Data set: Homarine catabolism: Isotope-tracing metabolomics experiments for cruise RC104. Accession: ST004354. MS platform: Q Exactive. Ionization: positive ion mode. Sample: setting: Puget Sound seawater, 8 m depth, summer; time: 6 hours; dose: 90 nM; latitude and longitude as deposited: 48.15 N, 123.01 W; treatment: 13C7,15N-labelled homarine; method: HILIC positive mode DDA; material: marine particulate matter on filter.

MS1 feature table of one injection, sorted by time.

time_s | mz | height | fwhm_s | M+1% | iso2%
1153 | 525.8924 | 8.4e3 | 11 | - | -
1153 | 167.0430 | 8.1e3 | 30 | - | -
1153 | 98.9845 | 7.7e3 | 21 | - | -
1153 | 83.0177 | 7.6e3 | 20 | - | -
1153 | 178.9627 | 7.1e3 | 23 | - | -
1153 | 183.0349 | 7.0e3 | 35 | - | -
1153 | 137.0559 | 6.9e3 | 17 | - | -
1154 | 103.0869 | 9.1e3 | 197 | - | -
1154 | 260.0212 | 8.1e3 | 14 | - | -
1154 | 166.0733 | 6.8e3 | 105 | - | -
1154 | 145.0276 | 6.8e3 | 31 | - | -
1156 | 180.0027 | 1.2e4 | 143 | - | -
1156 | 181.9942 | 9.3e3 | 49 | - | -
1156 | 309.9537 | 8.3e3 | 55 | - | -
1156 | 498.9499 | 6.6e3 | 8 | - | -
1157 | 87.0558 | 7.4e3 | 27 | - | -
1157 | 170.0963 | 6.6e3 | 14 | - | -
1158 | 290.2686 | 7.3e3 | 25 | - | -
1160 | 257.9863 | 2.0e4 | 234 | - | -
1160 | 144.1018 | 7.0e3 | 17 | - | -
1160 | 73.0654 | 6.6e3 | 8 | - | -
1161 | 237.0007 | 1.2e4 | 151 | - | -
1161 | 151.1310 | 1.1e4 | 57 | - | -
1161 | 112.0508 | 8.2e3 | 40 | - | -
1163 | 198.9619 | 1.3e4 | 169 | - | -
1163 | 123.0553 | 9.1e3 | 47 | - | -
1163 | 100.0509 | 7.0e3 | 14 | - | -
1164 | 251.1130 | 1.8e4 | 7 | - | -
1164 | 203.9556 | 9.1e3 | 13 | - | -
1164 | 240.9855 | 7.9e3 | 58 | - | -
1164 | 268.9769 | 7.1e3 | 20 | - | -
1165 | 99.9877 | 7.3e3 | 45 | - | -
1167 | 112.0872 | 1.3e4 | 35 | - | -
1167 | 117.1024 | 8.8e3 | 92 | - | -
1168 | 245.0198 | 2.6e4 | 322 | - | -
1168 | 273.2534 | 2.1e4 | 263 | - | -
1168 | 141.0064 | 1.3e4 | 13 | - | -
1168 | 260.0012 | 1.1e4 | 7 | - | -
1168 | 218.9746 | 1.0e4 | 13 | - | -
1168 | 142.1226 | 7.6e3 | 38 | - | -
1170 | 203.0276 | 9.0e3 | 67 | - | -
1170 | 390.9393 | 8.6e3 | 75 | - | -
1170 | 439.9939 | 8.3e3 | 35 | - | -
1170 | 201.1345 | 8.2e3 | 15 | - | -
1170 | 222.1124 | 6.8e3 | 37 | - | -
1171 | 279.1589 | 1.3e4 | 48 | - | -
1171 | 215.1454 | 9.5e3 | 20 | - | -
1171 | 162.1277 | 7.7e3 | 14 | - | -
1171 | 144.0309 | 6.7e3 | 9 | - | -
1173 | 127.0979 | 1.9e4 | 48 | - | -
1173 | 130.0975 | 1.7e4 | 41 | - | -
1173 | 263.9606 | 7.5e3 | 17 | - | -
1173 | 90.0554 | 6.6e3 | 11 | - | -
1174 | 261.0179 | 1.2e4 | 138 | - | -
1175 | 145.0188 | 2.2e4 | 268 | - | -
1175 | 142.0480 | 1.5e4 | 23 | - | -
1175 | 222.0239 | 1.1e4 | 143 | - | -
1177 | 125.0470 | 1.0e4 | 43 | - | -
1177 | 179.0539 | 8.5e3 | 17 | - | -
1177 | 304.9366 | 8.0e3 | 70 | - | -
1177 | 180.0729 | 7.6e3 | 10 | - | -
1177 | 243.0163 | 7.1e3 | 7 | - | -
1178 | 269.9738 | 8.7e3 | 130 | - | -
1178 | 142.9963 | 7.5e3 | 41 | - | -
1180 | 73.0654 | 8.1e3 | 14 | - | -
1180 | 165.0303 | 8.0e3 | 11 | - | -
1180 | 121.9732 | 8.0e3 | 109 | - | -
1180 | 345.9156 | 7.7e3 | 35 | - | -
1180 | 221.0075 | 6.9e3 | 7 | - | -
1181 | 525.8931 | 8.8e3 | 41 | - | -
1182 | 270.0110 | 1.4e4 | 28 | - | -
1182 | 88.0890 | 8.7e3 | 11 | - | -
1182 | 208.1907 | 8.3e3 | 18 | - | -
1182 | 197.9719 | 7.8e3 | 103 | - | -
1182 | 178.0825 | 7.3e3 | 14 | - | -
1182 | 99.9877 | 7.2e3 | 13 | - | -
1184 | 215.9735 | 1.1e4 | 41 | - | -
1184 | 397.9708 | 1.0e4 | 97 | - | -
1184 | 203.9555 | 1.0e4 | 94 | - | -
1184 | 226.1800 | 8.8e3 | 68 | - | -
1184 | 229.0721 | 7.7e3 | 58 | - | -
1185 | 156.9826 | 1.8e4 | 54 | - | -
1185 | 181.9943 | 9.4e3 | 45 | - | -
1185 | 186.0359 | 7.1e3 | 26 | - | -
1187 | 96.0529 | 9.6e3 | 88 | - | -
1187 | 220.9899 | 8.5e3 | 110 | - | -
1187 | 88.0889 | 7.9e3 | 6 | - | -
1187 | 259.9627 | 7.4e3 | 58 | - | -
1188 | 142.0479 | 1.2e4 | 10 | - | -
1188 | 279.0011 | 9.8e3 | 151 | - | -
1188 | 301.9517 | 7.2e3 | 15 | - | -
1190 | 183.0326 | 8.1e3 | 118 | - | -
1190 | 96.0240 | 7.7e3 | 40 | - | -
1190 | 149.1172 | 6.7e3 | 10 | - | -
1191 | 195.9743 | 4.9e4 | 151 | - | -
1191 | 346.9497 | 1.3e4 | 67 | - | -
1191 | 453.9735 | 8.5e3 | 15 | - | -
1191 | 83.0177 | 8.3e3 | 8 | - | -
1191 | 226.1588 | 7.3e3 | 74 | - | -
1191 | 178.1226 | 7.0e3 | 18 | - | -
